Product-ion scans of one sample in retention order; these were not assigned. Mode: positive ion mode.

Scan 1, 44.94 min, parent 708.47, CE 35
595.48,100% | 596.49,33% | 597.59,16%

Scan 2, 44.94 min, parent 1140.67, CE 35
1010.58,4% | 1081.70,100% | 1082.69,51% | 1083.61,17% | 1084.62,6% | 1121.74,34% | 1122.68,20% | 1123.59,10%

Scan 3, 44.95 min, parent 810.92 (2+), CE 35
666.11,17% | 679.88,37% | 680.55,32% | 681.54,5% | 722.67,14% | 727.54,5% | 736.63,100% | 737.52,14% | 788.11,20% | 788.87,5% | 793.09,7% | 794.30,5% | 994.49,5% | 1065.47,8% | 1066.49,4% | 1164.57,19% | 1165.63,11% | 1221.63,7% | 1222.70,4%

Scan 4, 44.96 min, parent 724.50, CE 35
595.46,100% | 707.42,21%

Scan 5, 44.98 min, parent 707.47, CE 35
595.50,100% | 596.46,20%

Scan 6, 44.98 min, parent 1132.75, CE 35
1101.39,100%

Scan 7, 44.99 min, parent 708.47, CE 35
595.46,100% | 596.53,36% | 597.57,18%

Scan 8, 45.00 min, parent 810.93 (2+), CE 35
666.10,16% | 680.06,57% | 681.02,15% | 722.62,13% | 736.66,100% | 737.52,18% | 788.18,15% | 793.45,6% | 794.07,4% | 994.50,5% | 1065.59,7% | 1066.48,4% | 1164.58,17% | 1165.60,12% | 1221.61,9% | 1222.67,5%

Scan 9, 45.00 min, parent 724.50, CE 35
595.48,100% | 596.57,7% | 707.27,26%

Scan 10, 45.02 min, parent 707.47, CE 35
595.49,100% | 596.61,24%

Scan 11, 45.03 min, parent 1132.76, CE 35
1043.53,4% | 1101.42,100% | 1102.61,4%

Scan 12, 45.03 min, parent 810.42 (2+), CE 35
666.10,18% | 667.09,7% | 680.08,59% | 681.09,17% | 722.58,16% | 736.69,100% | 737.66,16% | 788.00,10% | 788.69,9% | 794.02,5% | 1065.43,8% | 1066.61,6% | 1164.63,22% | 1165.67,11% | 1221.73,9% | 1222.60,6%

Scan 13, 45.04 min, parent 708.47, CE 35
595.48,100% | 596.49,44% | 597.61,18%

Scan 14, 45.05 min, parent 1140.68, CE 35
1010.52,4% | 1081.59,100% | 1082.64,50% | 1083.66,18% | 1084.70,5% | 1121.64,36% | 1122.64,20% | 1123.68,10%

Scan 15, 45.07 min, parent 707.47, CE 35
595.51,100% | 596.53,24%

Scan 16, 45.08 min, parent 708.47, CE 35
595.53,100% | 596.55,36% | 597.53,16%

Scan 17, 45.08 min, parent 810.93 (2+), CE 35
308.29,5% | 456.23,4% | 666.17,28% | 667.00,4% | 671.35,6% | 680.06,91% | 681.05,24% | 722.74,29% | 723.68,7% | 727.67,8% | 736.38,100% | 737.05,87% | 737.98,12% | 787.96,22% | 788.64,14% | 793.60,11% | 994.50,11% | 1065.53,14% | 1066.50,7% | 1164.56,32% | 1165.61,15% | 1166.77,8% | 1221.70,14% | 1222.68,9%

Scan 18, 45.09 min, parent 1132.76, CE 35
1043.43,4% | 1101.43,100% | 1102.66,5%

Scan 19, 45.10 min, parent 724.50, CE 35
595.50,100% | 596.45,4% | 707.41,22%

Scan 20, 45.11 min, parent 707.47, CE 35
595.51,100% | 596.51,22%

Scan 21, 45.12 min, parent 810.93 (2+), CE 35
308.24,5% | 666.13,21% | 667.08,5% | 671.09,5% | 680.05,95% | 681.04,12% | 722.62,26% | 723.65,6% | 727.77,13% | 728.56,7% | 736.39,100% | 737.12,79% | 737.99,8% | 788.16,32% | 789.15,8% | 793.07,9% | 793.79,9% | 994.51,10% | 1065.51,12% | 1066.58,7% | 1164.53,26% | 1165.55,21% | 1166.71,8% | 1221.65,15% | 1222.66,7%

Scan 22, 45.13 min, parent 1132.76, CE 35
1101.47,100% | 1102.43,5%

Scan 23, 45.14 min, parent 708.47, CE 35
317.30,4% | 595.54,100% | 596.50,34% | 597.64,19%

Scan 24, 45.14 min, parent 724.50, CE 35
317.40,5% | 595.44,100% | 596.46,5% | 707.48,23%

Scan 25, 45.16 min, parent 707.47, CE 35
595.49,100% | 596.56,21%

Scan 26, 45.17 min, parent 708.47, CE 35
317.43,4% | 595.47,100% | 596.46,38% | 597.49,15%

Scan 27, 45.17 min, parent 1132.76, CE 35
1043.45,5% | 1101.45,100% | 1102.46,4%

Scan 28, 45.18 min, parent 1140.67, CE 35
1010.62,4% | 1081.65,100% | 1082.70,58% | 1083.66,19% | 1084.75,7% | 1121.64,39% | 1122.72,20% | 1123.72,11% | 1124.69,4%

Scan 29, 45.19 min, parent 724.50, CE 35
595.47,100% | 596.39,6% | 707.56,18%

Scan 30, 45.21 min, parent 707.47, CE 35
595.46,100% | 596.52,26%

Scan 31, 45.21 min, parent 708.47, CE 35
595.51,100% | 596.49,36% | 597.56,19%

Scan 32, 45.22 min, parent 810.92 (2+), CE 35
666.14,17% | 680.13,60% | 681.04,12% | 722.68,17% | 728.09,5% | 736.64,100% | 737.54,21% | 788.14,15% | 793.11,5% | 994.52,5% | 1065.60,7% | 1066.51,4% | 1164.56,17% | 1165.57,12% | 1221.65,9% | 1222.62,5%

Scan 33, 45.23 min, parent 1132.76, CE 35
665.28,4% | 1101.47,100% | 1102.48,5%

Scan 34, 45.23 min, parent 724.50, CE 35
595.42,100% | 707.41,20%

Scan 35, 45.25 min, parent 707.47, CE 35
595.47,100% | 596.50,20%

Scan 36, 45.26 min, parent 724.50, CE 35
595.45,100% | 596.50,6% | 707.44,21%

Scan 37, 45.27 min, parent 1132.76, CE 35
1101.42,100% | 1102.36,6%

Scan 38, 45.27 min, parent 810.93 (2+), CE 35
308.20,6% | 456.34,4% | 665.93,25% | 666.68,15% | 680.06,84% | 680.95,20% | 722.36,12% | 723.15,15% | 727.78,9% | 736.31,87% | 737.18,100% | 780.27,4% | 788.16,18% | 788.98,7% | 793.27,11% | 794.45,4% | 994.49,12% | 1065.49,12% | 1066.59,6% | 1164.60,34% | 1165.67,12% | 1166.67,8% | 1221.58,12% | 1222.56,9% | 1223.63,5%

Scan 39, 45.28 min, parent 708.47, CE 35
595.49,100% | 596.51,36% | 597.59,18%

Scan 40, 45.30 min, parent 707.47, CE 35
595.53,100% | 596.56,20%

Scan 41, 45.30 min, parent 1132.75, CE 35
1043.34,4% | 1101.42,100% | 1102.49,5%

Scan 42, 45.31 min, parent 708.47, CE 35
317.22,4% | 595.46,100% | 596.52,42% | 597.53,18%

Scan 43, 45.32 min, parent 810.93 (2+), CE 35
308.27,5% | 611.75,5% | 666.07,28% | 667.21,7% | 679.85,48% | 680.56,50% | 681.46,6% | 722.65,18% | 727.68,9% | 728.49,6% | 736.43,100% | 737.12,76% | 737.97,8% | 780.50,4% | 787.89,16% | 788.61,18% | 793.72,12% | 994.46,5% | 1065.56,12% | 1066.58,6% | 1164.60,27% | 1165.61,19% | 1166.61,6% | 1221.57,14% | 1222.57,5%

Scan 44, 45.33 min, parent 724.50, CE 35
595.43,100% | 596.46,5% | 706.82,5% | 707.43,24%

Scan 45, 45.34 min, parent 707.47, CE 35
595.46,100% | 596.49,19%

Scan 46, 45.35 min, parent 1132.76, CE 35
1043.59,5% | 1101.45,100%

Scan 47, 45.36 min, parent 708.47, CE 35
595.52,100% | 596.49,36% | 597.47,21%

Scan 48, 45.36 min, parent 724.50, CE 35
595.44,100% | 596.46,6% | 707.45,22%

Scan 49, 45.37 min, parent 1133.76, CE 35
1101.45,100% | 1102.49,56%

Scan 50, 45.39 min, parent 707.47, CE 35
595.48,100% | 596.47,25%

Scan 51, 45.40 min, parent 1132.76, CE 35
1043.62,5% | 1100.86,6% | 1101.48,100% | 1102.50,5%

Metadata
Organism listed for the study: Glycine max
Acquired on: LTQ-FT (Thermo Fisher Scientific)
Run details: cultivar: Kamogawashichiri; organism: Glycine max; tissue: green seed
Data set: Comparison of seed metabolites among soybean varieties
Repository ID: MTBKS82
